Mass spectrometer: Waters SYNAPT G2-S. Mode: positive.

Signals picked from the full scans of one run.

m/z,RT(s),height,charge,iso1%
254.076,511,1.2e3,1,23
231.097,511,1.1e3,-,-
284.080,511,9.8e2,-,-
568.148,511,8.8e2,-,-
321.081,511,7.4e2,-,-
173.021,511,5.8e2,-,-
225.087,512,5.6e2,-,-
192.050,513,2.2e3,-,-
139.002,513,8.1e2,-,-
681.008,513,6.0e2,-,-
157.012,513,5.2e2,-,-
737.506,514,1.4e3,-,-
522.201,514,1.3e3,-,-
795.002,514,1.0e3,1,56
365.011,514,6.2e2,-,-
228.070,514,4.6e2,-,-
795.499,514,4.5e2,2,127
728.929,514,4.4e2,-,-
480.005,515,1.0e3,-,-
711.988,515,6.7e2,-,-
672.592,515,5.2e2,-,-
712.949,515,4.9e2,-,-
593.502,515,4.7e2,-,-
133.028,516,2.4e3,-,-
230.994,516,9.1e2,-,-
708.494,516,8.5e2,1,60
765.990,516,6.6e2,1,72
728.921,516,6.1e2,-,-
650.998,516,6.0e2,-,-
690.968,516,5.9e2,-,-
536.003,516,5.5e2,1,54
826.980,516,5.0e2,-,-
575.975,518,8.9e2,-,-
460.982,518,7.4e2,-,-
823.485,518,6.8e2,1,50
651.994,520,4.9e2,-,-
610.283,520,4.3e2,-,-
798.970,521,6.5e2,-,-
638.492,521,6.5e2,-,-
156.076,521,6.2e2,-,-
